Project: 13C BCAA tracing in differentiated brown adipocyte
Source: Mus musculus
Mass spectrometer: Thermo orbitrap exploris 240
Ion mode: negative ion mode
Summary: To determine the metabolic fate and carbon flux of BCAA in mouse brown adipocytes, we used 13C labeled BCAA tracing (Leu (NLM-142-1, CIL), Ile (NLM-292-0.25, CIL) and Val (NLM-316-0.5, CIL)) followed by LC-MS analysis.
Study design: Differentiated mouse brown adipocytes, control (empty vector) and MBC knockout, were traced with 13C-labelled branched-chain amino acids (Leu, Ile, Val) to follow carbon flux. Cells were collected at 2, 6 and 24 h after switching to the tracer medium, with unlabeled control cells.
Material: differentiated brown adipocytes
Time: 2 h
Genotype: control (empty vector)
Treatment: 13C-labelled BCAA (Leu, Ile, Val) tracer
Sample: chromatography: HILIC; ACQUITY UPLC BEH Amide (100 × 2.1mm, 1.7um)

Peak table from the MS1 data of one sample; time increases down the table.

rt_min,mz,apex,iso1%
0.31,201.0712,9.5e4,-
0.38,203.0822,9.1e5,-
0.48,217.0659,8.4e4,21
0.53,293.1797,9.8e5,-
0.53,215.0329,5.6e5,-
0.53,114.9363,5.6e5,-
0.53,179.0561,5.0e5,-
0.53,417.2104,4.9e5,25
0.53,241.2174,4.9e5,16
0.53,87.0087,4.7e5,-
0.53,305.0821,3.9e5,21
0.53,269.2486,3.9e5,20
0.53,213.0558,3.9e5,-
0.53,253.2174,2.9e5,-
0.53,435.2963,2.8e5,-
0.53,116.9345,2.7e5,-
0.53,124.0074,2.5e5,-
0.53,229.0507,2.5e5,-
0.53,463.3276,2.1e5,-
0.53,242.0519,1.9e5,-
0.53,123.9021,1.8e5,-
0.53,137.0244,1.4e5,-
0.53,155.8741,1.4e5,-
0.53,321.2108,1.4e5,-
0.53,313.1917,1.3e5,-
0.53,101.0244,1.3e5,-
0.53,269.2123,1.3e5,-
0.53,98.0247,1.2e5,-
0.53,208.9346,1.2e5,-
0.53,115.0401,1.1e5,-
0.53,297.2438,1.1e5,-
0.53,178.8804,1.0e5,-
0.53,171.1026,9.1e4,-
0.53,143.1078,8.4e4,-
0.53,115.0037,7.3e4,-
0.54,337.2363,1.1e6,19
0.54,365.2669,8.2e5,22
0.54,411.2419,8.1e5,22
0.54,353.1998,8.0e5,18
0.54,323.1900,7.4e5,16
0.54,307.1950,7.2e5,-
0.54,367.2156,6.7e5,-
0.54,309.1745,5.1e5,-
0.54,232.9247,4.8e5,-
0.54,281.2488,4.7e5,19
0.54,251.1324,3.7e5,-
0.54,316.9361,3.4e5,-
0.54,421.2263,3.2e5,-
0.54,161.9136,3.2e5,-
0.54,367.3577,2.8e5,25
0.54,425.2575,2.8e5,-
0.54,337.2058,2.7e5,-
0.54,439.2734,2.7e5,-
0.54,310.9021,2.6e5,-
0.54,117.9287,2.6e5,-
0.54,88.0040,2.4e5,-
0.54,311.2959,2.4e5,-
0.54,395.2469,2.3e5,-
0.54,239.0774,2.2e5,-
0.54,381.2312,2.2e5,-
0.54,223.1010,2.1e5,-
0.54,295.1586,1.9e5,-
0.54,337.1328,1.7e5,-
0.54,188.0023,1.7e5,-
0.54,419.2387,1.6e5,-
0.54,381.3733,1.5e5,-
0.54,368.2413,1.5e5,-
0.54,207.0696,1.4e5,-
0.54,381.2406,1.3e5,-
0.54,134.0472,1.3e5,-
0.54,393.2673,1.2e5,-
0.54,210.0887,1.2e5,-
0.54,201.9664,1.2e5,-
0.54,561.4866,1.1e5,-
0.54,215.0020,1.0e5,-
0.54,395.3891,1.0e5,-
0.54,182.0095,1.0e5,-
0.54,130.9573,1.0e5,-
0.54,312.2547,1.0e5,-
0.54,317.2508,9.7e4,-
0.54,135.9711,9.6e4,-
0.54,84.9906,9.6e4,-
0.54,118.9269,8.5e4,-
0.54,161.0455,8.3e4,-
0.54,196.0730,7.8e4,-
0.54,465.2890,6.0e5,25
0.54,181.0540,5.9e5,-
0.54,156.9909,4.8e5,-
0.54,424.1772,4.2e5,19
0.54,469.2839,3.2e5,28
0.54,314.9390,3.0e5,-
0.54,223.0202,3.0e5,-
0.54,483.2997,2.8e5,-
0.54,213.0153,2.6e5,-
0.54,481.2992,1.8e5,-
0.54,286.1353,1.8e5,-
0.54,94.0047,1.6e5,-
0.54,256.9611,1.3e5,-
0.54,255.9922,1.2e5,-
0.54,121.9997,1.0e5,-
0.54,447.2703,1.0e5,-
0.54,383.2105,9.7e4,-
0.54,171.0275,9.1e4,-
0.54,318.9332,9.1e4,-
0.54,154.0371,8.1e4,-
0.54,194.9886,7.0e4,-
0.54,455.2682,6.9e5,21
0.54,213.9638,6.3e5,-
0.54,248.9734,6.0e5,-
0.54,421.2027,5.7e5,-
0.54,258.1219,3.7e5,-
0.54,226.0180,2.8e5,-
0.54,208.9406,2.3e5,-
0.54,160.9566,2.1e5,-
0.54,489.1904,1.8e5,-
0.54,186.0773,1.5e5,-
0.54,305.0233,1.5e5,-
0.54,201.0228,1.4e5,-
0.54,162.9536,1.2e5,-
0.54,603.4070,1.0e5,-
0.54,495.3358,1.0e5,-
0.54,243.0333,1.0e5,-
0.54,239.9702,9.8e4,-
0.54,440.1514,9.2e4,-
0.54,235.9537,7.2e4,-
0.54,148.9702,7.0e4,-
0.55,212.0023,1.0e6,-
0.55,410.1616,9.9e5,17
0.55,441.2526,7.8e5,-
0.55,167.0381,7.6e5,-
0.55,305.1759,4.6e5,-
0.55,637.3604,3.6e5,-
0.55,651.3760,3.0e5,-
0.55,673.3581,2.8e5,-
0.55,383.1424,2.7e5,-
0.55,423.1608,2.2e5,-
0.55,426.1356,1.8e5,-
0.55,111.9473,1.5e5,-
0.55,437.2579,1.5e5,-
0.55,114.9342,1.4e5,-
0.55,369.1267,1.4e5,-
0.55,81.2968,1.3e5,-
0.55,277.1809,1.2e5,-
0.55,495.1395,1.2e5,-
0.55,437.1767,1.1e5,-
0.55,129.0558,9.2e4,-
0.55,491.0144,9.2e4,-
0.55,111.0200,8.6e4,-
0.55,349.2051,7.9e4,-
0.56,393.1714,1.1e6,21
0.56,396.1459,7.2e5,18
0.56,130.9442,5.0e5,-
0.56,73.0295,4.5e5,-
0.56,183.0118,4.3e5,-
0.56,467.3046,3.8e5,-
0.56,659.3425,2.7e5,-
0.56,623.3448,2.5e5,-
0.56,273.1172,2.2e5,-
0.56,409.1453,2.1e5,-
0.56,282.0576,2.1e5,-
0.56,412.1200,2.0e5,-
0.56,116.0354,1.9e5,-
0.56,277.1447,1.4e5,-
0.56,243.8995,1.1e5,-
0.56,77.7929,1.1e5,-
0.56,200.9863,1.0e5,-
0.56,481.1235,9.4e4,-
0.56,198.0046,8.5e4,-
0.56,195.0176,7.2e4,-
0.58,179.9890,7.4e5,-
0.58,379.1558,5.9e5,-
0.58,382.1302,4.4e5,-
0.58,337.1847,3.8e5,-
0.58,236.1089,2.1e5,-
0.58,156.0014,1.9e5,-
0.58,96.9601,1.5e5,-
0.58,217.0176,1.4e5,-
0.58,131.9444,1.2e5,-
0.59,309.1532,6.2e5,-
0.59,323.1689,4.7e5,31
0.59,617.0800,4.6e5,-
0.59,283.1376,2.7e5,-
0.59,202.0596,1.6e5,-
0.59,112.0517,9.0e4,-
0.59,210.9997,8.4e4,-
0.61,714.4124,1.0e6,-
0.61,295.1374,5.3e5,-
0.61,236.0963,5.2e5,-
0.61,149.0096,4.8e5,-
0.61,126.9530,3.8e5,-
0.61,326.9907,2.2e5,-
0.62,91.0220,1.0e6,-
0.62,297.0473,9.2e5,-
0.62,179.0381,4.0e5,-
0.62,416.0218,3.2e5,-
0.62,119.0171,2.2e5,-
0.62,493.4051,2.0e5,-
0.62,91.0209,1.6e5,-
0.62,451.0920,1.6e5,-
0.62,156.9986,1.5e5,-
0.62,417.8726,1.2e5,-
0.62,233.9244,1.0e5,-
0.63,203.0743,9.6e5,-
0.63,224.0280,8.2e5,-
0.63,255.9632,7.8e5,-
0.63,126.9957,7.7e5,-
0.63,266.1195,7.6e5,-
0.63,390.2395,4.6e5,-
0.63,251.0597,4.4e5,-
0.63,281.1249,3.3e5,-
0.63,374.8941,1.6e5,-
0.63,396.9308,1.5e5,-
0.63,292.9460,1.4e5,-
0.63,265.0752,1.3e5,-
0.63,209.0454,1.2e5,-
0.63,305.2151,9.3e4,-
0.65,130.9442,8.2e5,-
0.65,203.0856,6.5e5,-
0.65,203.0867,6.0e5,-
0.65,299.0266,5.7e5,-
0.65,314.9281,4.3e5,-
0.65,254.9612,4.2e5,-
0.65,158.9391,2.9e5,-
0.65,138.9707,1.8e5,-
0.65,232.9791,1.6e5,-
0.65,154.9475,1.5e5,-
0.65,149.9946,1.5e5,-
0.65,336.9644,1.5e5,-
0.65,247.9177,1.1e5,-
0.65,196.9943,9.1e4,-
0.65,166.0816,8.9e4,-
0.65,116.9209,8.0e4,-
0.66,373.2593,9.8e5,-
0.66,82.9541,3.2e5,-
0.66,137.9406,2.8e5,-
0.66,179.0714,1.8e5,-
0.66,166.0146,1.4e5,-
0.66,291.1997,1.1e5,-
0.66,100.9336,8.9e4,-
0.68,246.0079,6.5e5,-
0.68,135.9452,5.7e5,-
0.68,169.0870,4.2e5,-
0.68,243.0524,2.1e5,-
0.68,241.0872,1.9e5,-
0.68,483.2965,1.6e5,-
0.69,225.0077,1.1e6,-
0.69,350.2082,7.7e5,-
0.69,115.9208,7.4e5,-
0.69,149.0096,7.0e5,-
0.69,119.9470,5.4e5,-
0.69,321.1320,4.9e5,-
0.69,155.0615,2.4e5,-
0.69,200.0472,2.1e5,-
0.69,101.0608,9.6e4,-
0.69,171.0662,8.1e4,-
0.71,144.0455,7.1e5,-
0.71,193.0870,5.0e5,-
0.71,431.3014,4.3e5,-
0.71,213.0154,3.4e5,-
0.71,154.0636,2.8e5,-
0.71,98.0248,2.5e5,-
0.72,365.2671,1.1e6,21
0.72,461.3122,9.9e5,-
0.72,269.2125,8.3e5,-
0.72,269.1395,6.7e5,-
0.72,177.0407,6.3e5,-
0.72,301.2175,4.6e5,-
0.72,340.2101,4.0e5,-
0.72,155.0714,3.9e5,-
0.72,235.1817,3.6e5,-
0.72,202.0633,3.0e5,-
0.72,202.1013,2.9e5,-
0.72,183.1390,2.7e5,-
0.72,335.2205,2.7e5,-
0.72,485.3123,2.6e5,-
0.72,227.1654,2.3e5,-
0.72,393.2674,1.9e5,-
0.74,229.1446,9.6e5,-
0.74,238.9592,5.6e5,-
0.74,134.8948,2.7e5,-
0.74,193.0508,1.2e5,-
0.74,127.0018,1.0e5,-
0.74,143.0715,8.9e4,-
0.74,143.0212,7.5e4,-
0.74,118.9696,7.3e4,-
0.75,316.9213,1.1e6,-
0.75,244.8973,1.1e6,-
0.75,225.9266,9.2e5,-
0.75,143.9915,6.2e5,-
0.75,243.8994,6.1e5,-
0.75,401.8985,5.1e5,-
0.75,332.8955,3.9e5,-
0.75,203.9624,3.4e5,-
0.75,417.8725,3.0e5,-
0.75,235.9738,2.5e5,-
0.75,142.0203,2.3e5,-
0.75,219.9779,2.0e5,-
0.75,116.9725,1.9e5,-
0.75,289.9420,1.5e5,-
0.75,204.9539,1.3e5,-
0.75,522.9476,1.3e5,-
0.75,502.8505,1.2e5,-
0.75,148.9702,1.0e5,-
0.75,234.9760,7.4e4,-
0.76,158.9774,9.7e5,-
0.76,206.9613,7.7e5,14
0.76,160.9744,6.5e5,-
0.76,162.9399,5.2e5,-
0.76,253.1115,3.5e5,-
0.76,284.9705,2.6e5,-
0.76,124.9840,2.3e5,-
0.76,287.9450,2.2e5,-
0.76,247.9176,1.8e5,-
0.76,169.0174,1.6e5,-
0.76,286.9675,1.5e5,-
0.76,433.8464,8.9e4,-
0.76,198.9045,8.0e4,-
0.78,163.0401,5.9e5,13
0.78,179.0381,2.9e5,-
0.78,126.9360,2.2e5,-
0.78,292.0150,1.7e5,-
0.78,289.9590,1.4e5,-
0.78,294.0123,1.2e5,-
0.78,162.9715,1.1e5,-
0.78,355.0101,8.4e4,-
0.78,357.0072,8.0e4,-
0.78,193.0720,7.6e4,-
0.79,131.0620,1.1e5,-
0.79,277.0877,1.1e5,-
0.79,283.0367,9.9e4,-
0.79,315.1886,7.9e4,-
0.81,216.0756,1.3e5,-
0.81,361.0319,1.2e5,-
0.81,278.0123,1.1e5,-
0.81,175.0683,8.5e4,-
0.82,263.1290,1.7e5,-
0.82,299.0822,1.7e5,-
0.82,237.0804,1.1e5,-
0.82,563.3902,9.0e4,-
0.82,394.0922,8.6e4,-
0.82,363.0290,8.2e4,-
0.82,293.0653,7.8e4,-
0.82,149.0245,7.4e4,-
0.82,167.8367,7.0e4,-
0.83,236.0274,3.0e5,-
0.83,211.0588,1.6e5,-
0.83,209.0086,1.4e5,-
0.83,375.1438,1.2e5,-
0.83,337.0239,1.1e5,-
0.83,233.9731,8.9e4,-
0.83,213.1498,8.6e4,-
0.85,193.0345,8.3e5,-
0.85,113.9914,3.0e5,-
0.85,127.0151,8.8e4,-
0.85,228.0337,8.0e4,-
0.85,235.9702,7.1e4,-
0.85,239.0959,7.1e4,-
0.86,202.0722,1.1e6,-
0.86,351.2205,9.6e5,-
0.86,253.2174,9.5e5,14
0.86,309.1151,3.5e5,-
0.86,287.1209,3.2e5,-
0.86,89.0429,1.8e5,-
0.86,413.2979,1.7e5,-
0.86,451.2062,1.7e5,-
0.86,273.1108,1.6e5,-
0.86,457.3031,1.1e5,-
0.86,144.1112,8.4e4,-
0.86,317.2507,7.2e4,-
0.88,241.2174,4.1e5,-
0.88,231.0638,3.0e5,-
0.88,292.1378,2.8e5,-
0.88,195.0317,2.8e5,-
0.88,233.0530,2.7e5,-
0.88,378.1182,2.1e5,-
0.88,305.0312,1.3e5,-
0.88,214.0334,9.8e4,-
0.88,429.0194,9.2e4,-
0.88,215.0380,8.1e4,-
0.88,303.0951,8.1e4,-
0.88,93.0094,7.3e4,-
0.89,135.0705,4.9e5,-
0.89,106.0776,4.6e5,-
0.89,135.0693,3.5e5,-
0.89,206.9969,2.8e5,-
0.89,179.0381,2.1e5,-
0.89,219.0502,1.4e5,-
0.89,507.0788,1.0e5,-
0.89,94.9251,7.7e4,-
0.89,290.9690,7.1e4,-
0.89,202.1118,7.0e4,-
0.91,131.0625,3.4e5,-
0.91,225.1861,2.6e5,-
0.91,323.1900,1.3e5,-
0.92,146.0247,2.4e5,-
0.92,213.1859,2.1e5,-
0.92,135.0593,1.9e5,-
0.92,71.0139,1.7e5,-
0.92,202.0473,1.2e5,-
0.92,135.1170,8.5e4,-
